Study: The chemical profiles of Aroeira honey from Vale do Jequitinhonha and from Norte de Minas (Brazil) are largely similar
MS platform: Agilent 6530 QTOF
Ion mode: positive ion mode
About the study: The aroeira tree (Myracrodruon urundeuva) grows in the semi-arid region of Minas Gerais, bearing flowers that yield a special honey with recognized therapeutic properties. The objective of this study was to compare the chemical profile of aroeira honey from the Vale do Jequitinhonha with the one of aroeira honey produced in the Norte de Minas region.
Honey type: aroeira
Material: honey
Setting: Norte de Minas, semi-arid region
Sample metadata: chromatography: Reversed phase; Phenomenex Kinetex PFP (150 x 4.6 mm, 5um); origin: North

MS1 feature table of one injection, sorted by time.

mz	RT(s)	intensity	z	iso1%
666.245	152	3.8e3	1	35
276.109	152	3.3e3	-	-
486.182	152	2.2e3	-	-
453.173	152	1.2e3	-	-
828.299	152	1.2e3	-	-
1157.359	152	3.5e3	1	51
1319.410	152	1.9e3	1	49
384.084	152	1.5e3	-	-
688.180	152	1.4e3	-	-
155.032	152	1.3e3	-	-
1643.523	152	1.0e3	-	-
1406.436	152	1.0e3	-	-
1481.465	153	1.7e3	-	-
1337.419	153	1.3e3	-	-
361.077	153	2.0e3	-	-
320.144	153	1.8e3	-	-
1027.801	153	1.5e3	-	-
1010.306	153	1.4e3	2	100
1172.354	153	1.2e3	2	94
100.075	153	1.2e3	-	-
541.145	153	1.1e3	-	-
522.203	154	3.4e3	-	-
1175.370	154	1.7e3	-	-
1015.301	154	1.7e3	-	-
444.168	154	1.7e3	-	-
849.769	154	1.4e3	-	-
1091.834	154	1.1e3	-	-
332.147	154	1.0e3	-	-
274.079	154	3.5e3	-	-
871.251	154	2.9e3	1	35
210.076	154	2.7e3	-	-
185.042	154	2.7e3	-	-
293.091	154	2.1e3	-	-
228.086	154	2.0e3	-	-
1014.320	154	2.0e3	-	-
1033.304	154	1.6e3	-	-
1181.365	154	1.5e3	2	90
308.171	154	1.4e3	-	-
937.271	154	1.0e3	-	-
322.114	154	1.0e3	-	-
397.044	155	3.8e3	-	-
533.148	155	3.8e3	-	-
622.168	155	3.5e3	2	44
853.254	155	2.6e3	-	-
166.055	155	2.5e3	-	-
338.156	155	2.4e3	-	-
184.072	155	2.4e3	-	-
1100.838	155	2.1e3	-	-
549.093	155	2.1e3	-	-
848.255	155	2.0e3	2	66
180.066	155	1.7e3	-	-
371.087	155	1.6e3	-	-
294.118	155	1.5e3	-	-
769.745	155	1.4e3	-	-
445.121	155	1.4e3	-	-
382.140	155	1.3e3	-	-
469.066	155	1.1e3	-	-
412.180	155	1.0e3	-	-
775.217	155	1.0e3	-	-
242.105	155	9.5e2	-	-
416.168	155	4.2e3	-	-
129.067	155	3.6e3	-	-
687.213	155	3.6e3	2	67
606.187	155	3.4e3	2	46
259.110	155	2.9e3	-	-
155.023	155	2.7e3	-	-
114.092	155	2.0e3	-	-
867.243	155	2.0e3	-	-
946.777	155	1.9e3	2	105
290.160	155	1.8e3	-	-
125.069	155	1.6e3	-	-
929.281	155	1.6e3	2	83
379.029	155	1.5e3	-	-
856.243	155	1.3e3	-	-
1108.327	155	1.2e3	2	97
1352.427	155	1.2e3	-	-
531.135	155	1.1e3	-	-
1173.366	155	1.1e3	-	-
1262.390	155	1.1e3	2	85
1182.874	155	1.1e3	2	95
1279.884	155	1.0e3	-	-
1092.338	155	1.0e3	-	-
545.137	156	3.1e3	-	-
1019.313	156	2.7e3	-	-
849.269	156	2.6e3	1	53
301.137	156	2.3e3	-	-
114.057	156	2.3e3	-	-
930.289	156	1.7e3	-	-
548.151	156	1.6e3	-	-
369.087	156	1.2e3	-	-
201.009	156	1.2e3	-	-
490.160	156	1.2e3	-	-
517.664	156	1.1e3	-	-
356.146	156	4.1e3	-	-
1110.850	156	2.6e3	-	-
1101.352	156	2.3e3	2	115
858.763	156	2.1e3	-	-
1100.335	156	2.0e3	-	-
1271.394	156	1.8e3	1	88
673.182	156	1.7e3	-	-
525.654	156	1.7e3	-	-
1027.303	156	1.6e3	-	-
361.078	156	1.4e3	-	-
711.197	156	1.3e3	-	-
783.223	156	1.1e3	-	-
1442.452	156	9.8e2	2	99
1119.333	156	9.8e2	-	-
1117.331	157	3.9e3	2	99
777.738	157	3.8e3	-	-
769.248	157	3.5e3	-	-
1191.372	157	2.6e3	-	-
1361.427	157	2.4e3	1	76
1182.372	157	1.7e3	1	60
1198.860	157	1.6e3	2	84
866.751	157	1.2e3	-	-
1353.433	157	1.0e3	-	-
1013.317	157	4.2e3	-	-
1280.402	157	3.4e3	2	106
710.203	157	2.7e3	-	-
235.166	157	2.5e3	-	-
786.217	157	1.4e3	-	-
778.236	158	1.7e3	-	-
1288.390	158	1.5e3	2	146
1035.811	158	9.5e2	-	-
370.156	158	2.6e3	-	-
1063.264	158	2.5e3	1	48
1361.927	158	2.5e3	1	39
184.070	158	2.1e3	-	-
692.202	158	1.7e3	-	-
1272.909	158	1.6e3	-	-
214.039	158	1.5e3	-	-
729.160	158	1.4e3	-	-
944.345	159	1.8e3	-	-
1047.292	159	1.8e3	-	-
1083.268	159	1.2e3	-	-
1190.371	159	3.4e3	2	113
866.250	159	2.7e3	-	-
526.146	159	2.2e3	-	-
549.142	159	2.2e3	-	-
1198.356	159	1.7e3	-	-
622.165	159	1.2e3	-	-
1191.873	159	1.1e3	-	-
613.162	160	3.3e3	2	51
182.079	160	3.1e3	-	-
597.188	160	2.9e3	2	69
946.274	160	2.8e3	-	-
221.020	160	2.3e3	-	-
849.774	160	2.2e3	2	87
223.063	160	1.8e3	-	-
901.213	160	1.4e3	-	-
469.063	160	1.4e3	-	-
266.122	160	1.1e3	-	-
859.262	160	1.0e3	-	-
142.087	160	3.1e3	-	-
1271.896	160	2.3e3	-	-
1019.815	160	2.2e3	-	-
678.213	160	1.7e3	-	-
867.235	160	1.4e3	-	-
1355.432	160	1.2e3	-	-
531.083	160	1.2e3	-	-
305.133	160	1.2e3	-	-
291.065	160	1.1e3	-	-
351.018	160	1.1e3	-	-
111.054	161	3.6e3	-	-
439.054	161	2.6e3	-	-
264.076	161	2.4e3	-	-
234.138	161	2.3e3	-	-
694.189	161	2.0e3	-	-
218.103	161	1.9e3	-	-
183.051	161	1.7e3	-	-
288.107	161	1.6e3	-	-
513.121	161	1.4e3	-	-
423.080	161	1.4e3	-	-
123.046	161	1.4e3	-	-
469.111	161	1.4e3	-	-
257.054	161	1.3e3	-	-
442.104	161	1.2e3	-	-
407.103	161	1.2e3	-	-
420.160	161	1.2e3	-	-
775.215	161	1.0e3	-	-
1100.845	161	1.0e3	-	-
394.174	161	9.9e2	-	-
741.155	161	9.6e2	-	-
316.114	161	2.6e3	-	-
767.230	161	2.3e3	2	58
243.017	161	1.9e3	-	-
379.034	161	1.9e3	-	-
508.165	161	1.7e3	-	-
428.118	161	1.6e3	-	-
396.184	161	1.5e3	-	-
378.177	161	1.5e3	-	-
615.177	161	1.3e3	-	-
468.169	161	1.2e3	-	-
130.051	161	1.1e3	-	-
188.091	161	1.0e3	-	-
337.021	162	2.7e3	-	-
264.577	162	1.8e3	-	-
515.142	162	1.6e3	-	-
721.149	162	1.6e3	-	-
101.006	162	1.4e3	-	-
207.031	162	1.2e3	-	-
369.083	162	1.2e3	-	-
246.134	162	1.0e3	-	-
495.131	162	9.8e2	-	-
261.029	162	3.6e3	-	-
579.101	162	3.5e3	-	-
641.099	162	2.4e3	-	-
245.051	162	1.8e3	-	-
112.076	162	1.6e3	-	-
271.042	162	1.4e3	-	-
156.103	162	1.4e3	-	-
152.070	162	1.4e3	-	-
313.050	162	1.1e3	-	-
144.023	162	1.1e3	-	-
278.999	162	9.6e2	-	-
145.011	163	3.1e3	-	-
277.050	163	2.9e3	-	-
110.059	163	2.9e3	-	-
229.029	163	2.5e3	-	-
369.030	163	2.2e3	-	-
289.001	163	2.1e3	-	-
125.047	163	1.8e3	-	-
657.071	163	1.5e3	-	-
351.077	163	1.3e3	-	-
174.044	163	1.3e3	-	-
386.099	163	1.2e3	-	-
292.997	163	1.2e3	-	-
533.656	163	1.1e3	-	-
397.043	163	3.2e3	-	-
331.061	163	2.9e3	-	-
387.039	163	2.3e3	-	-
161.031	163	2.1e3	-	-
200.546	163	2.0e3	-	-
301.049	163	1.8e3	-	-
279.037	163	1.7e3	-	-
581.098	163	1.6e3	-	-
280.054	163	1.5e3	-	-
122.021	163	1.1e3	-	-
307.011	164	3.9e3	-	-
495.020	164	2.5e3	-	-
289.051	164	2.3e3	-	-
167.021	164	2.1e3	-	-
321.049	164	1.9e3	-	-
283.040	164	1.8e3	-	-
368.113	164	1.7e3	-	-
265.050	164	1.4e3	-	-
369.079	164	1.3e3	-	-
263.563	164	1.3e3	-	-
319.062	164	1.2e3	-	-
131.019	164	1.2e3	-	-
217.030	164	1.1e3	-	-
182.997	164	4.0e3	-	-
291.039	164	2.5e3	-	-
159.023	164	2.3e3	-	-
130.086	164	1.8e3	-	-
101.008	164	1.7e3	-	-
183.046	164	1.6e3	-	-
427.074	164	1.3e3	-	-
513.027	164	1.2e3	-	-
234.144	164	1.2e3	-	-
821.160	164	1.1e3	-	-
393.099	164	1.1e3	-	-
231.019	164	1.0e3	-	-
140.023	164	9.7e2	-	-
433.020	165	3.2e3	-	-
597.111	165	2.7e3	1	25
295.012	165	2.7e3	-	-
114.997	165	2.4e3	-	-
252.957	165	1.9e3	-	-
171.024	165	1.8e3	-	-
282.074	165	1.4e3	-	-
548.149	165	1.4e3	-	-
176.969	165	1.3e3	-	-
183.023	165	1.3e3	-	-
415.053	165	1.2e3	-	-
387.090	165	1.1e3	-	-
102.998	165	1.0e3	-	-
187.019	165	4.2e3	-	-
198.969	165	4.1e3	-	-
219.018	165	3.3e3	-	-
707.218	165	3.0e3	1	33
124.992	165	2.6e3	-	-
203.095	165	2.0e3	-	-
759.162	165	1.7e3	-	-
152.023	165	1.6e3	-	-
140.964	165	1.6e3	-	-
435.017	165	1.5e3	-	-
168.958	165	1.5e3	-	-
463.070	165	1.4e3	-	-
137.018	165	1.4e3	-	-
544.138	165	1.2e3	-	-
273.030	165	1.0e3	-	-
234.990	166	3.6e3	-	-
145.009	166	3.0e3	-	-
241.029	166	2.0e3	-	-
113.025	166	1.5e3	-	-
423.070	166	1.3e3	-	-
146.023	166	3.0e3	-	-
173.029	166	2.5e3	-	-
152.986	166	2.5e3	-	-
199.019	166	1.9e3	-	-
309.012	166	1.1e3	-	-
218.981	166	1.0e3	-	-
169.008	167	4.3e3	-	-
161.027	167	2.4e3	-	-
585.114	167	1.3e3	-	-
132.103	167	1.3e3	-	-
176.033	167	1.2e3	-	-
185.004	167	1.1e3	-	-
142.088	167	9.7e2	-	-
122.097	167	2.5e3	-	-
282.109	167	1.3e3	-	-
129.073	167	1.1e3	-	-
350.118	167	9.6e2	-	-
205.030	168	2.3e3	-	-
136.047	168	2.2e3	-	-
211.019	168	1.7e3	-	-
577.156	168	1.3e3	-	-
174.041	168	1.2e3	-	-
445.085	168	1.2e3	-	-
310.139	168	1.1e3	-	-
215.553	168	1.1e3	-	-
641.103	168	1.1e3	-	-
241.944	168	2.5e3	-	-
170.034	168	2.4e3	-	-
377.104	168	1.6e3	-	-
156.021	168	1.5e3	-	-
198.089	168	1.2e3	-	-
129.055	168	9.7e2	-	-
241.070	168	9.6e2	-	-
125.020	169	3.8e3	-	-
185.037	169	3.3e3	-	-
307.061	169	3.1e3	-	-
249.031	169	2.8e3	-	-
295.061	169	2.4e3	-	-
397.093	169	2.2e3	-	-
302.141	169	1.9e3	-	-
171.025	169	1.8e3	-	-
417.048	169	1.6e3	-	-
441.180	169	1.5e3	-	-
351.087	169	1.5e3	-	-
300.975	169	1.2e3	-	-
627.121	169	1.2e3	-	-
197.040	169	9.9e2	-	-
415.102	169	3.2e3	-	-
465.070	169	2.5e3	-	-
325.022	169	1.8e3	-	-
110.071	169	1.8e3	-	-
325.070	169	1.7e3	-	-
445.113	169	1.5e3	-	-
266.078	169	1.3e3	-	-
156.958	169	1.1e3	-	-
103.039	169	1.1e3	-	-
253.053	169	1.0e3	-	-
481.073	169	9.7e2	-	-
230.056	170	2.1e3	-	-
422.167	170	1.9e3	-	-
287.071	170	1.6e3	-	-
204.981	170	1.5e3	-	-
110.011	170	1.4e3	-	-
157.048	170	1.0e3	-	-
128.986	170	2.5e3	-	-
465.066	170	2.4e3	-	-
422.164	170	2.1e3	-	-
207.030	170	1.5e3	-	-
336.102	170	1.4e3	-	-
183.045	170	1.3e3	-	-
245.057	170	1.3e3	-	-
527.067	170	1.3e3	-	-
174.989	170	1.1e3	-	-
215.015	170	1.1e3	-	-
178.098	170	9.6e2	-	-
125.071	171	3.9e3	-	-
110.048	171	3.8e3	-	-
265.021	171	2.7e3	-	-
309.050	171	2.6e3	-	-
133.050	171	1.7e3	-	-
211.016	171	1.2e3	-	-
127.075	171	1.1e3	-	-
293.145	171	1.1e3	-	-
114.061	171	1.1e3	-	-
347.146	171	9.9e2	-	-
467.063	171	9.9e2	-	-
321.116	171	3.2e3	-	-
230.102	171	1.7e3	-	-
142.994	171	1.6e3	-	-
286.093	171	1.6e3	-	-
140.961	171	1.6e3	-	-
212.925	171	1.4e3	-	-
126.971	171	1.3e3	-	-
399.077	171	1.1e3	-	-
453.028	171	1.1e3	-	-
305.084	172	2.8e3	-	-
390.139	172	2.6e3	-	-
175.019	172	1.7e3	-	-
295.014	172	1.5e3	-	-
309.123	172	1.3e3	-	-
113.023	172	1.2e3	-	-
274.092	172	1.0e3	-	-
451.031	172	2.2e3	-	-
